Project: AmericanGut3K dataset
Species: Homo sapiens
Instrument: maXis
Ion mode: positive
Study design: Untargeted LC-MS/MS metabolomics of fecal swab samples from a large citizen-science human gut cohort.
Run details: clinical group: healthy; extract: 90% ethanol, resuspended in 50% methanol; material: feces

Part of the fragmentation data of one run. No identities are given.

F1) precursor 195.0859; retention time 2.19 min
mz | 89.056 | 91.050 | 96.078 | 135.043 | 137.011 | 138.063 | 147.029 | 151.049 | 152.105 | 172.965 | 175.030 | 183.078 | 185.111 | 195.087
RelativeIntensity | 96 | 81 | 75 | 141 | 73 | 106 | 70 | 91 | 108 | 78 | 81 | 86 | 330 | 999

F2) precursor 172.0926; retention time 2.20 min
mz | 108.973 | 111.079 | 115.048 | 120.024 | 126.089 | 128.106 | 131.930 | 142.059 | 143.971 | 149.017 | 150.014 | 153.085 | 156.138 | 156.975
RelativeIntensity | 421 | 666 | 684 | 561 | 999 | 701 | 578 | 403 | 421 | 421 | 894 | 596 | 578 | 596

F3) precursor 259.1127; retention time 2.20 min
mz | 170.068 | 209.028 | 231.022 | 231.087 | 235.044 | 235.945 | 253.058 | 254.071 | 259.116
RelativeIntensity | 75 | 103 | 78 | 121 | 94 | 94 | 48 | 81 | 999

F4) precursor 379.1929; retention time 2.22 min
mz | 123.112 | 182.082 | 297.170 | 308.886 | 331.141 | 350.869 | 361.111 | 361.143 | 362.153 | 375.382 | 377.131 | 377.167 | 377.199 | 379.196
RelativeIntensity | 42 | 73 | 42 | 45 | 37 | 45 | 44 | 216 | 51 | 47 | 61 | 114 | 65 | 999

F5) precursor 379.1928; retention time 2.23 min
mz | 95.085 | 134.114 | 153.015 | 160.109 | 236.105 | 270.900 | 332.903 | 341.887 | 359.095 | 361.147 | 362.150 | 377.091 | 377.202 | 379.192
RelativeIntensity | 53 | 42 | 41 | 45 | 64 | 69 | 44 | 41 | 48 | 164 | 47 | 51 | 110 | 999

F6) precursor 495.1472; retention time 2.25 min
mz | 132.099 | 147.058 | 158.115 | 186.085 | 212.959 | 239.083 | 278.090 | 338.093 | 341.173 | 351.077 | 373.143 | 375.196 | 376.198 | 495.148
RelativeIntensity | 48 | 43 | 43 | 43 | 48 | 60 | 43 | 48 | 53 | 44 | 43 | 101 | 57 | 999

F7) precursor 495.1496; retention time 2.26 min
mz | 142.939 | 147.115 | 175.149 | 268.082 | 270.896 | 328.145 | 373.774 | 375.194 | 393.179 | 417.850 | 477.182 | 493.169 | 493.238 | 495.149
RelativeIntensity | 67 | 33 | 34 | 71 | 34 | 37 | 48 | 106 | 37 | 42 | 34 | 72 | 45 | 999

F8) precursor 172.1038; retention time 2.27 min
mz | 82.063 | 84.959 | 117.056 | 135.068 | 136.110 | 146.063 | 158.057 | 159.062 | 160.076 | 172.104
RelativeIntensity | 19 | 8 | 7 | 6 | 6 | 16 | 7 | 8 | 8 | 999

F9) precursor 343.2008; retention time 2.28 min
mz | 89.059 | 133.084 | 177.112 | 178.118 | 198.092 | 202.087 | 221.140 | 226.123 | 281.172 | 283.170 | 325.186 | 327.201 | 328.203 | 343.202
RelativeIntensity | 155 | 100 | 23 | 25 | 33 | 22 | 25 | 50 | 21 | 34 | 33 | 445 | 51 | 999

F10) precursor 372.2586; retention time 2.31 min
mz | 133.082 | 143.065 | 165.075 | 177.110 | 193.061 | 215.138 | 224.033 | 247.162 | 327.200 | 328.203 | 329.196 | 330.169 | 351.149 | 372.259
RelativeIntensity | 193 | 57 | 81 | 72 | 128 | 102 | 64 | 62 | 999 | 140 | 62 | 59 | 128 | 625

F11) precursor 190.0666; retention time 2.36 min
mz | 112.111 | 118.998 | 121.097 | 139.051 | 145.015 | 161.062 | 163.004 | 165.982 | 169.049 | 173.076 | 174.058 | 177.983 | 178.053 | 190.066
RelativeIntensity | 41 | 29 | 29 | 213 | 37 | 289 | 30 | 48 | 34 | 49 | 30 | 34 | 31 | 999

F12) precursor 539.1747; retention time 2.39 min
mz | 263.163 | 283.103 | 303.121 | 331.007 | 375.214 | 387.260 | 393.214 | 419.228 | 437.233 | 459.018 | 469.052 | 523.223 | 534.984 | 539.174
RelativeIntensity | 33 | 57 | 34 | 36 | 36 | 34 | 38 | 98 | 53 | 36 | 39 | 59 | 33 | 999

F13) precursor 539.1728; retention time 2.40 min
mz | 114.054 | 144.940 | 343.208 | 377.141 | 378.138 | 419.226 | 435.216 | 439.253 | 447.135 | 477.749 | 523.238 | 537.150 | 537.209 | 539.172
RelativeIntensity | 24 | 35 | 23 | 43 | 28 | 106 | 24 | 49 | 28 | 26 | 25 | 39 | 24 | 999

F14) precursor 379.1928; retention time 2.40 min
mz | 136.058 | 136.072 | 155.077 | 204.060 | 213.112 | 213.146 | 291.111 | 315.168 | 319.140 | 321.161 | 337.058 | 347.172 | 377.138 | 379.194
RelativeIntensity | 42 | 38 | 41 | 39 | 39 | 41 | 41 | 41 | 94 | 66 | 50 | 107 | 190 | 999

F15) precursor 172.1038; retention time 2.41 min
mz | 82.064 | 115.052 | 126.089 | 135.066 | 136.109 | 146.058 | 158.057 | 159.066 | 160.075 | 161.078 | 172.104
RelativeIntensity | 24 | 7 | 6 | 11 | 9 | 13 | 22 | 9 | 27 | 6 | 999

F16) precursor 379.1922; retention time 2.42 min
mz | 133.971 | 135.014 | 136.063 | 202.101 | 232.089 | 259.917 | 322.342 | 333.171 | 347.161 | 355.191 | 359.153 | 377.151 | 377.195 | 379.191
RelativeIntensity | 55 | 79 | 60 | 66 | 58 | 68 | 60 | 113 | 90 | 87 | 81 | 120 | 68 | 999

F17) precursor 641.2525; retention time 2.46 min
mz | 89.059 | 133.085 | 156.010 | 177.110 | 221.137 | 271.031 | 371.227 | 372.229 | 373.229
RelativeIntensity | 146 | 235 | 110 | 106 | 34 | 119 | 999 | 202 | 23

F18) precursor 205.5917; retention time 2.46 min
mz | 119.005 | 126.043 | 131.974 | 139.051 | 145.014 | 148.058 | 156.011 | 161.064 | 162.063 | 163.026 | 181.036 | 183.076 | 184.081 | 189.044
RelativeIntensity | 47 | 162 | 76 | 170 | 89 | 76 | 53 | 676 | 99 | 236 | 107 | 999 | 82 | 146

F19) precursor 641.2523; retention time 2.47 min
mz | 89.059 | 133.085 | 156.010 | 177.110 | 221.136 | 271.031 | 327.201 | 371.226 | 372.230 | 373.233
RelativeIntensity | 155 | 207 | 124 | 84 | 24 | 128 | 21 | 999 | 187 | 22

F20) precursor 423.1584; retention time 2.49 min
mz | 163.027 | 233.069 | 251.073 | 277.098 | 288.272 | 305.162 | 317.140 | 321.121 | 341.982 | 363.162 | 364.176 | 421.117 | 421.169 | 423.160
RelativeIntensity | 31 | 32 | 32 | 46 | 20 | 38 | 19 | 27 | 21 | 85 | 27 | 27 | 517 | 999

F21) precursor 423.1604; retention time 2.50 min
mz | 277.097 | 363.161 | 364.166 | 421.167 | 423.161
RelativeIntensity | 25 | 145 | 37 | 999 | 602

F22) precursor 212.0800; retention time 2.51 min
mz | 114.022 | 130.041 | 133.102 | 137.010 | 139.050 | 146.040 | 161.062 | 162.065 | 181.039 | 183.076 | 187.800 | 200.095 | 207.057 | 212.081
RelativeIntensity | 64 | 30 | 33 | 38 | 145 | 76 | 151 | 42 | 62 | 195 | 53 | 33 | 39 | 999

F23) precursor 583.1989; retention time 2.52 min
mz | 131.118 | 313.193 | 331.391 | 422.083 | 426.062 | 463.260 | 464.247 | 467.179 | 505.348 | 557.179 | 566.978 | 580.188 | 581.210 | 583.203
RelativeIntensity | 51 | 63 | 60 | 65 | 58 | 251 | 61 | 155 | 60 | 48 | 55 | 60 | 73 | 999

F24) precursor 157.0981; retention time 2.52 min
mz | 81.070 | 82.062 | 83.069 | 83.088 | 106.982 | 108.043 | 109.050 | 110.098 | 125.003 | 145.053 | 146.057 | 151.973 | 153.954 | 157.099
RelativeIntensity | 51 | 117 | 30 | 38 | 27 | 29 | 44 | 104 | 32 | 45 | 171 | 33 | 41 | 999

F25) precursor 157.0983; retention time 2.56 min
mz | 82.064 | 84.080 | 93.068 | 97.068 | 108.027 | 112.113 | 114.970 | 115.050 | 116.975 | 139.106 | 143.042 | 145.051 | 146.061 | 157.098
RelativeIntensity | 62 | 75 | 32 | 39 | 41 | 26 | 50 | 42 | 31 | 25 | 34 | 33 | 56 | 999

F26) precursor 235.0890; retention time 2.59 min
mz | 116.959 | 138.031 | 147.038 | 148.037 | 160.045 | 160.984 | 179.003 | 182.058 | 183.075 | 196.082 | 205.014 | 223.028 | 231.030 | 235.089
RelativeIntensity | 118 | 119 | 247 | 115 | 185 | 66 | 95 | 194 | 112 | 69 | 150 | 69 | 69 | 999

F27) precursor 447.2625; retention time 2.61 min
mz | 87.043 | 89.058 | 103.038 | 133.084 | 177.111 | 191.089 | 221.137 | 235.116 | 383.227 | 393.209 | 429.233 | 430.236 | 431.240 | 447.262
RelativeIntensity | 99 | 222 | 342 | 305 | 150 | 77 | 47 | 78 | 48 | 166 | 999 | 225 | 49 | 116

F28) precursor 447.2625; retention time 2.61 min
mz | 87.043 | 89.058 | 103.037 | 131.068 | 133.085 | 177.111 | 191.090 | 221.135 | 235.115 | 383.226 | 393.208 | 429.233 | 430.234 | 447.265
RelativeIntensity | 97 | 224 | 378 | 51 | 284 | 146 | 81 | 47 | 80 | 49 | 194 | 999 | 222 | 100

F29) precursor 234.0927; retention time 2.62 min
mz | 126.043 | 139.054 | 146.048 | 147.040 | 152.059 | 160.046 | 160.984 | 161.063 | 162.065 | 183.077 | 190.066 | 205.091 | 221.071 | 234.094
RelativeIntensity | 31 | 40 | 40 | 41 | 102 | 32 | 33 | 271 | 34 | 200 | 37 | 188 | 35 | 999

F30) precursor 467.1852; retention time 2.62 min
mz | 161.093 | 234.075 | 251.076 | 266.155 | 277.093 | 349.178 | 349.705 | 407.191 | 408.191 | 426.668 | 439.079 | 465.095 | 465.194 | 467.186
RelativeIntensity | 19 | 20 | 49 | 26 | 19 | 44 | 24 | 120 | 53 | 29 | 22 | 25 | 804 | 999

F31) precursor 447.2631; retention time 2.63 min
mz | 87.043 | 89.059 | 103.038 | 131.070 | 133.085 | 147.064 | 177.110 | 191.090 | 235.117 | 383.230 | 393.209 | 429.233 | 430.237 | 447.265
RelativeIntensity | 96 | 312 | 483 | 82 | 288 | 124 | 174 | 103 | 98 | 77 | 217 | 999 | 324 | 167

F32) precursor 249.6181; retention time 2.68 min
mz | 126.041 | 139.051 | 145.015 | 161.063 | 163.028 | 174.072 | 183.074 | 189.042 | 196.082 | 205.091 | 207.053 | 225.063 | 227.104 | 233.069
RelativeIntensity | 54 | 61 | 154 | 200 | 165 | 98 | 107 | 147 | 92 | 335 | 341 | 66 | 999 | 334

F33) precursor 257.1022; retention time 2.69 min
mz | 138.030 | 139.032 | 142.155 | 147.036 | 160.044 | 179.000 | 182.059 | 204.069 | 205.009 | 213.081 | 223.027 | 235.089 | 249.039 | 257.105
RelativeIntensity | 299 | 100 | 76 | 326 | 221 | 238 | 378 | 144 | 153 | 79 | 89 | 198 | 129 | 999

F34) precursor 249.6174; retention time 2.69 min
mz | 139.052 | 145.016 | 161.064 | 163.027 | 174.071 | 181.040 | 183.078 | 189.041 | 196.083 | 205.090 | 207.053 | 225.063 | 227.103 | 233.069
RelativeIntensity | 157 | 193 | 253 | 282 | 131 | 102 | 325 | 186 | 113 | 461 | 383 | 116 | 999 | 335

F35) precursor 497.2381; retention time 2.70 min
mz | 437.233 | 438.239 | 495.241 | 497.237
RelativeIntensity | 116 | 32 | 999 | 582

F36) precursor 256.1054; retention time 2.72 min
mz | 145.016 | 146.811 | 147.038 | 152.058 | 160.042 | 163.030 | 177.051 | 182.042 | 196.061 | 205.088 | 207.053 | 227.101 | 239.149 | 256.106
RelativeIntensity | 90 | 83 | 105 | 63 | 65 | 92 | 90 | 70 | 65 | 168 | 65 | 224 | 96 | 999

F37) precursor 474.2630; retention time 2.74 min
mz | 87.042 | 89.058 | 103.037 | 133.085 | 147.065 | 177.111 | 191.091 | 221.138 | 235.116 | 265.169 | 371.232 | 459.279 | 460.281 | 474.261
RelativeIntensity | 96 | 512 | 293 | 494 | 86 | 284 | 79 | 127 | 64 | 49 | 48 | 999 | 155 | 82

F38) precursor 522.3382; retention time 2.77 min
mz | 87.043 | 89.059 | 133.085 | 134.088 | 177.111 | 221.138 | 265.164 | 309.190 | 459.281 | 503.306 | 504.309 | 505.312 | 520.333 | 522.338
RelativeIntensity | 35 | 427 | 423 | 34 | 217 | 70 | 35 | 25 | 31 | 999 | 213 | 44 | 913 | 52

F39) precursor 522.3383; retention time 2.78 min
mz | 87.043 | 89.059 | 133.085 | 134.088 | 177.111 | 221.138 | 265.163 | 271.130 | 309.192 | 503.306 | 504.310 | 505.312 | 520.333 | 522.337
RelativeIntensity | 40 | 509 | 486 | 31 | 231 | 74 | 37 | 85 | 40 | 999 | 209 | 46 | 907 | 44

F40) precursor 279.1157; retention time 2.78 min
mz | 89.058 | 138.032 | 147.037 | 160.046 | 161.056 | 178.997 | 182.058 | 203.074 | 204.074 | 205.009 | 222.016 | 226.085 | 249.040 | 279.116
RelativeIntensity | 229 | 336 | 774 | 451 | 127 | 164 | 131 | 163 | 278 | 139 | 136 | 214 | 249 | 999

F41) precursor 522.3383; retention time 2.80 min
mz | 89.059 | 133.085 | 134.088 | 177.111 | 221.138 | 265.163 | 271.130 | 309.191 | 459.278 | 503.306 | 504.309 | 505.309 | 520.333 | 522.338
RelativeIntensity | 380 | 431 | 23 | 239 | 71 | 37 | 29 | 25 | 30 | 999 | 235 | 45 | 866 | 55

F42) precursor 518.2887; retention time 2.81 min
mz | 87.043 | 89.058 | 103.038 | 133.085 | 175.094 | 177.111 | 191.090 | 221.138 | 235.115 | 309.189 | 459.279 | 503.306 | 504.309 | 518.289
RelativeIntensity | 54 | 457 | 159 | 477 | 34 | 278 | 34 | 98 | 34 | 36 | 33 | 999 | 160 | 44

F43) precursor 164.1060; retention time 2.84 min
mz | 82.063 | 110.095 | 116.060 | 122.058 | 145.052 | 146.058 | 156.072 | 158.057 | 159.065 | 160.074 | 164.106
RelativeIntensity | 31 | 55 | 10 | 8 | 8 | 15 | 8 | 19 | 5 | 51 | 999

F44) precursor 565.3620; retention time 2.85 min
mz | 87.043 | 89.058 | 133.085 | 134.087 | 177.111 | 221.137 | 265.164 | 293.142 | 309.188 | 503.304 | 547.332 | 548.335 | 549.339 | 565.362
RelativeIntensity | 49 | 545 | 525 | 34 | 215 | 58 | 39 | 39 | 30 | 28 | 999 | 260 | 51 | 375

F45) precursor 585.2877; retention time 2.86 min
mz | 583.294 | 585.289
RelativeIntensity | 8 | 999

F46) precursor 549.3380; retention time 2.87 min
mz | 87.042 | 89.058 | 131.069 | 133.085 | 134.088 | 175.095 | 177.111 | 178.115 | 221.137 | 265.164 | 309.190 | 503.305 | 547.332 | 549.337
RelativeIntensity | 66 | 619 | 46 | 817 | 47 | 46 | 522 | 49 | 160 | 97 | 71 | 53 | 999 | 56

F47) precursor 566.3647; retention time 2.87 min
mz | 87.043 | 89.058 | 133.085 | 134.089 | 177.111 | 221.137 | 265.163 | 309.189 | 547.332 | 548.335 | 549.340 | 564.359 | 566.366
RelativeIntensity | 24 | 330 | 325 | 21 | 140 | 43 | 27 | 22 | 655 | 160 | 42 | 999 | 53

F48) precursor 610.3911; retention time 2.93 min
mz | 87.043 | 89.058 | 133.085 | 177.111 | 221.137 | 265.163 | 591.358 | 592.362 | 593.365 | 608.385 | 610.391
RelativeIntensity | 21 | 204 | 231 | 97 | 32 | 21 | 448 | 130 | 31 | 999 | 70

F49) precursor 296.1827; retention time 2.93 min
mz | 80.053 | 87.043 | 89.059 | 90.061 | 102.067 | 111.072 | 124.079 | 133.085 | 146.092 | 155.098 | 168.105 | 177.111 | 199.124 | 221.138
RelativeIntensity | 257 | 42 | 999 | 75 | 279 | 46 | 196 | 849 | 117 | 190 | 72 | 313 | 52 | 90

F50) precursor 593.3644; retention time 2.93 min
mz | 87.043 | 89.058 | 131.068 | 133.085 | 134.088 | 175.095 | 177.111 | 221.137 | 265.164 | 309.189 | 353.218 | 547.333 | 591.358 | 593.364
RelativeIntensity | 54 | 499 | 38 | 643 | 39 | 42 | 403 | 144 | 80 | 59 | 50 | 46 | 999 | 53

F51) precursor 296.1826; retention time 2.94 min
mz | 80.053 | 89.058 | 90.061 | 102.067 | 111.071 | 124.080 | 133.085 | 134.087 | 146.094 | 155.098 | 177.111 | 199.123 | 221.136 | 283.172
RelativeIntensity | 196 | 999 | 46 | 276 | 64 | 173 | 877 | 58 | 102 | 179 | 400 | 34 | 65 | 33

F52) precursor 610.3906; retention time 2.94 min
mz | 87.043 | 89.058 | 133.085 | 177.111 | 221.138 | 265.164 | 591.358 | 592.362 | 593.362 | 608.385 | 610.392
RelativeIntensity | 22 | 239 | 259 | 107 | 35 | 21 | 440 | 120 | 30 | 999 | 62

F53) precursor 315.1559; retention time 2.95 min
mz | 89.059 | 145.016 | 161.066 | 163.027 | 189.045 | 196.083 | 207.052 | 233.068 | 240.111 | 251.078 | 271.130 | 277.094 | 293.142 | 315.156
RelativeIntensity | 27 | 23 | 17 | 26 | 26 | 21 | 22 | 37 | 37 | 46 | 28 | 45 | 91 | 999

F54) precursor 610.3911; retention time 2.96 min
mz | 87.043 | 89.059 | 133.085 | 134.088 | 177.111 | 221.136 | 591.359 | 592.361 | 593.364 | 608.385 | 610.390
RelativeIntensity | 22 | 229 | 254 | 20 | 110 | 30 | 424 | 109 | 29 | 999 | 57

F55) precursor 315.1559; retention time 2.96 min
mz | 89.059 | 133.087 | 145.017 | 163.030 | 166.089 | 188.101 | 189.042 | 207.054 | 233.067 | 251.082 | 271.135 | 277.097 | 293.144 | 315.156
RelativeIntensity | 94 | 35 | 21 | 28 | 70 | 26 | 39 | 75 | 38 | 57 | 25 | 45 | 96 | 999

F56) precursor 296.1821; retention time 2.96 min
mz | 80.055 | 87.043 | 89.059 | 90.061 | 102.067 | 107.071 | 111.072 | 124.080 | 133.085 | 146.094 | 155.099 | 155.978 | 177.112 | 199.117
RelativeIntensity | 177 | 100 | 999 | 59 | 238 | 36 | 123 | 187 | 788 | 94 | 178 | 32 | 429 | 42

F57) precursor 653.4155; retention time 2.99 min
mz | 87.043 | 89.058 | 131.069 | 133.085 | 134.088 | 175.096 | 177.111 | 178.114 | 221.138 | 265.164 | 635.385 | 636.388 | 637.392 | 653.415
RelativeIntensity | 68 | 495 | 32 | 544 | 36 | 33 | 211 | 23 | 51 | 22 | 898 | 278 | 62 | 999

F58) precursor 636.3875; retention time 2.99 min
mz | 87.042 | 89.058 | 131.069 | 133.085 | 175.095 | 177.111 | 221.136 | 265.164 | 309.190 | 353.216 | 397.241 | 441.269 | 591.360 | 636.388
RelativeIntensity | 103 | 823 | 66 | 999 | 66 | 569 | 186 | 110 | 98 | 85 | 60 | 55 | 58 | 440

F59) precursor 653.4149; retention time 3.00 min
mz | 87.043 | 89.058 | 131.069 | 133.085 | 134.088 | 175.095 | 177.111 | 221.138 | 265.165 | 309.188 | 635.386 | 636.388 | 637.390 | 653.415
RelativeIntensity | 54 | 462 | 26 | 539 | 33 | 35 | 214 | 66 | 37 | 31 | 931 | 272 | 72 | 999

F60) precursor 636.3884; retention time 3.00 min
mz | 87.043 | 89.058 | 131.069 | 133.085 | 134.088 | 177.111 | 178.114 | 221.137 | 265.163 | 309.190 | 353.215 | 397.241 | 591.360 | 636.388
RelativeIntensity | 106 | 790 | 92 | 999 | 68 | 638 | 60 | 218 | 120 | 99 | 89 | 57 | 53 | 471

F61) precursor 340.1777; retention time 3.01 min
mz | 89.058 | 133.088 | 144.076 | 166.088 | 242.123 | 251.076 | 337.670 | 338.170 | 338.673 | 340.178
RelativeIntensity | 18 | 7 | 10 | 10 | 5 | 7 | 7 | 41 | 13 | 999

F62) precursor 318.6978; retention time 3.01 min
mz | 80.053 | 87.043 | 89.058 | 90.061 | 102.066 | 111.071 | 124.080 | 133.084 | 146.093 | 155.098 | 164.103 | 177.111 | 199.125 | 221.137
RelativeIntensity | 210 | 50 | 999 | 44 | 220 | 45 | 190 | 876 | 144 | 300 | 42 | 411 | 68 | 45

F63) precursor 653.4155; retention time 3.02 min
mz | 87.043 | 89.059 | 133.085 | 134.087 | 175.096 | 177.111 | 221.138 | 265.164 | 309.188 | 353.216 | 635.386 | 636.389 | 637.394 | 653.416
RelativeIntensity | 43 | 468 | 476 | 32 | 29 | 222 | 75 | 41 | 28 | 25 | 924 | 304 | 58 | 999

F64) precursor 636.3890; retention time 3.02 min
mz | 87.043 | 89.058 | 131.067 | 133.085 | 134.086 | 175.095 | 177.111 | 178.114 | 221.137 | 265.164 | 309.190 | 353.216 | 441.266 | 636.390
RelativeIntensity | 88 | 870 | 60 | 999 | 50 | 87 | 544 | 52 | 202 | 107 | 85 | 78 | 56 | 489

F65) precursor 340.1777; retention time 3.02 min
mz | 89.060 | 90.061 | 129.046 | 133.085 | 144.075 | 160.071 | 177.107 | 325.195 | 336.696 | 337.675 | 338.170 | 338.667 | 340.178
RelativeIntensity | 33 | 15 | 9 | 18 | 6 | 8 | 11 | 6 | 7 | 6 | 37 | 9 | 999

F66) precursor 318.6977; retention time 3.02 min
mz | 80.054 | 87.042 | 89.058 | 102.066 | 111.071 | 124.079 | 133.084 | 146.093 | 155.098 | 164.104 | 175.095 | 177.111 | 199.125 | 221.137
RelativeIntensity | 217 | 69 | 999 | 273 | 34 | 209 | 836 | 149 | 259 | 40 | 32 | 377 | 84 | 93

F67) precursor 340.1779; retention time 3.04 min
mz | 89.058 | 133.085 | 135.115 | 167.093 | 175.945 | 177.110 | 188.095 | 238.096 | 277.156 | 309.179 | 317.156 | 325.195 | 338.181 | 340.177
RelativeIntensity | 52 | 20 | 9 | 10 | 10 | 29 | 8 | 8 | 9 | 10 | 10 | 10 | 30 | 999

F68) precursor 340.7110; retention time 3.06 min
mz | 80.053 | 87.043 | 89.059 | 90.062 | 102.066 | 124.079 | 133.085 | 134.087 | 146.093 | 155.098 | 168.107 | 177.112 | 199.125 | 221.137
RelativeIntensity | 181 | 44 | 999 | 41 | 199 | 200 | 880 | 51 | 102 | 274 | 51 | 372 | 72 | 89

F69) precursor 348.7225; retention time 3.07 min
mz | 80.054 | 87.043 | 89.058 | 102.067 | 124.079 | 133.084 | 144.075 | 155.098 | 166.089 | 177.111 | 188.102 | 199.123 | 221.138 | 340.209
RelativeIntensity | 70 | 59 | 999 | 123 | 80 | 739 | 182 | 145 | 210 | 447 | 66 | 108 | 131 | 92

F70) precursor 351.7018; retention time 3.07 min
mz | 87.043 | 89.058 | 131.067 | 133.085 | 144.076 | 166.089 | 175.095 | 177.110 | 178.114 | 188.102 | 210.114 | 221.138 | 232.130 | 283.175
RelativeIntensity | 35 | 999 | 36 | 683 | 490 | 631 | 32 | 272 | 51 | 299 | 114 | 97 | 84 | 33

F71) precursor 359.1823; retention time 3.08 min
mz | 89.058 | 133.085 | 144.076 | 166.089 | 177.111 | 188.101 | 207.054 | 210.116 | 232.129 | 337.167 | 340.206 | 351.199 | 351.699 | 359.182
RelativeIntensity | 552 | 301 | 189 | 219 | 175 | 208 | 60 | 89 | 49 | 88 | 74 | 177 | 49 | 999

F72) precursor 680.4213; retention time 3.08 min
mz | 87.043 | 89.059 | 131.070 | 133.084 | 134.086 | 175.096 | 177.110 | 221.137 | 265.163 | 309.187 | 353.217 | 397.245 | 441.268 | 680.413
RelativeIntensity | 93 | 752 | 80 | 999 | 65 | 67 | 619 | 183 | 136 | 87 | 97 | 78 | 56 | 526

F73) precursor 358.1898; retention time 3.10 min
mz | 89.058 | 103.037 | 131.068 | 133.084 | 144.075 | 166.089 | 177.112 | 188.101 | 199.125 | 210.114 | 221.137 | 232.128 | 340.209 | 351.204
RelativeIntensity | 999 | 136 | 100 | 465 | 495 | 471 | 222 | 262 | 113 | 170 | 120 | 125 | 220 | 307

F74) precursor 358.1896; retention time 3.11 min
mz | 89.058 | 101.059 | 103.038 | 133.085 | 144.077 | 147.064 | 177.109 | 188.103 | 196.085 | 210.115 | 221.142 | 222.140 | 232.130 | 340.210
RelativeIntensity | 782 | 134 | 431 | 999 | 227 | 219 | 449 | 222 | 214 | 250 | 175 | 186 | 199 | 315

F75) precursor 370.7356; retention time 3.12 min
mz | 80.053 | 89.058 | 90.062 | 102.067 | 124.080 | 133.084 | 144.077 | 155.098 | 166.089 | 177.111 | 188.102 | 199.125 | 221.136 | 362.222
RelativeIntensity | 105 | 999 | 80 | 124 | 115 | 955 | 119 | 211 | 148 | 560 | 66 | 230 | 175 | 159

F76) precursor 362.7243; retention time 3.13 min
mz | 80.054 | 87.043 | 89.058 | 102.066 | 111.072 | 124.079 | 133.085 | 134.088 | 146.092 | 155.098 | 168.105 | 177.111 | 199.124 | 221.138
RelativeIntensity | 198 | 75 | 934 | 199 | 52 | 174 | 999 | 65 | 90 | 240 | 50 | 424 | 85 | 83

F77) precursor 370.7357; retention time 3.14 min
mz | 80.054 | 89.059 | 124.079 | 133.084 | 134.088 | 144.075 | 155.097 | 166.089 | 177.111 | 178.114 | 188.104 | 199.124 | 221.138 | 362.220
RelativeIntensity | 89 | 999 | 90 | 842 | 78 | 138 | 214 | 113 | 453 | 61 | 77 | 146 | 193 | 130

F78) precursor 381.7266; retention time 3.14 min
mz | 89.059 | 133.085 | 144.076 | 166.089 | 177.110 | 188.103 | 199.124 | 210.115 | 221.139 | 232.129 | 240.110 | 362.228 | 373.215 | 373.715
RelativeIntensity | 999 | 628 | 355 | 427 | 304 | 467 | 85 | 242 | 107 | 127 | 81 | 91 | 448 | 139

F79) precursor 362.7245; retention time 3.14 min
mz | 80.054 | 87.043 | 89.058 | 102.066 | 111.071 | 124.080 | 133.084 | 134.087 | 146.094 | 155.098 | 168.105 | 177.112 | 199.124 | 221.137
RelativeIntensity | 176 | 66 | 999 | 205 | 56 | 215 | 822 | 52 | 109 | 225 | 46 | 417 | 109 | 132

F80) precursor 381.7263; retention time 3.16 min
mz | 89.058 | 103.038 | 133.084 | 144.075 | 166.089 | 177.112 | 188.104 | 207.053 | 210.117 | 221.137 | 232.126 | 351.206 | 373.216 | 373.721
RelativeIntensity | 999 | 150 | 700 | 410 | 414 | 375 | 434 | 81 | 350 | 88 | 80 | 95 | 409 | 87

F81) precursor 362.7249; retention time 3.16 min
mz | 80.054 | 87.043 | 89.058 | 90.062 | 102.066 | 111.072 | 124.080 | 133.085 | 146.093 | 155.098 | 177.111 | 178.114 | 199.126 | 221.139
RelativeIntensity | 217 | 83 | 999 | 54 | 248 | 81 | 226 | 800 | 176 | 298 | 450 | 44 | 85 | 112

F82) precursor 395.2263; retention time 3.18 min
mz | 89.058 | 102.066 | 124.080 | 133.085 | 144.076 | 155.099 | 166.089 | 177.110 | 188.102 | 199.123 | 210.116 | 221.137 | 232.130 | 395.221
RelativeIntensity | 999 | 70 | 96 | 824 | 403 | 176 | 311 | 409 | 284 | 92 | 158 | 154 | 78 | 79

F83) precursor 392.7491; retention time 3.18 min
mz | 80.053 | 87.043 | 89.058 | 102.067 | 124.080 | 133.084 | 144.075 | 155.099 | 166.090 | 177.111 | 188.102 | 199.126 | 221.137 | 384.236
RelativeIntensity | 102 | 99 | 999 | 91 | 90 | 868 | 114 | 207 | 164 | 672 | 142 | 170 | 228 | 192

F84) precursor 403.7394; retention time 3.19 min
mz | 89.058 | 133.085 | 144.075 | 166.088 | 177.111 | 188.102 | 199.124 | 210.116 | 221.136 | 232.129 | 254.142 | 384.235 | 395.227 | 395.728
RelativeIntensity | 999 | 751 | 370 | 343 | 387 | 466 | 116 | 368 | 157 | 225 | 165 | 211 | 569 | 188

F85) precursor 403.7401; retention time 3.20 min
mz | 89.058 | 103.037 | 133.085 | 144.077 | 155.096 | 166.089 | 177.109 | 188.103 | 210.115 | 232.131 | 254.141 | 384.235 | 395.226 | 395.727
RelativeIntensity | 999 | 95 | 889 | 287 | 90 | 472 | 455 | 435 | 272 | 250 | 193 | 180 | 485 | 185

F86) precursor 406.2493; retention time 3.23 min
mz | 80.053 | 87.043 | 89.058 | 90.062 | 102.066 | 124.079 | 133.085 | 134.087 | 146.093 | 155.098 | 164.103 | 177.111 | 199.125 | 221.138
RelativeIntensity | 145 | 90 | 939 | 62 | 178 | 191 | 999 | 55 | 80 | 351 | 68 | 600 | 151 | 178

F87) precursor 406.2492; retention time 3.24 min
mz | 80.053 | 87.043 | 89.058 | 102.066 | 111.071 | 124.080 | 133.085 | 146.093 | 155.098 | 168.107 | 177.111 | 199.125 | 221.138 | 243.152
RelativeIntensity | 122 | 86 | 791 | 154 | 46 | 154 | 999 | 83 | 287 | 58 | 513 | 131 | 163 | 46

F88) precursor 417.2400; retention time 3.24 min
mz | 80.054 | 87.043 | 89.058 | 133.085 | 134.087 | 144.075 | 155.098 | 166.089 | 177.111 | 188.103 | 199.124 | 210.117 | 221.138 | 232.129
RelativeIntensity | 95 | 105 | 999 | 817 | 85 | 287 | 128 | 404 | 484 | 296 | 97 | 163 | 203 | 93

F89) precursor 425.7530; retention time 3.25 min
mz | 89.058 | 133.085 | 144.076 | 166.089 | 177.111 | 188.103 | 210.114 | 221.136 | 232.131 | 254.144 | 406.248 | 406.749 | 417.240 | 417.740
RelativeIntensity | 999 | 849 | 311 | 531 | 401 | 454 | 300 | 200 | 233 | 150 | 163 | 112 | 531 | 230

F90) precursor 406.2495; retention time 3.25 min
mz | 80.053 | 87.043 | 89.058 | 102.067 | 111.073 | 124.080 | 133.085 | 134.089 | 146.093 | 155.098 | 168.106 | 177.111 | 199.126 | 221.138
RelativeIntensity | 113 | 75 | 823 | 84 | 41 | 180 | 999 | 40 | 104 | 381 | 69 | 515 | 155 | 216

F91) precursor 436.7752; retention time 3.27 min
mz | 89.058 | 124.082 | 133.085 | 144.077 | 155.099 | 166.089 | 177.110 | 188.103 | 199.124 | 210.117 | 221.138 | 243.150 | 428.266 | 435.220
RelativeIntensity | 999 | 105 | 823 | 145 | 155 | 152 | 463 | 223 | 206 | 143 | 259 | 148 | 131 | 575
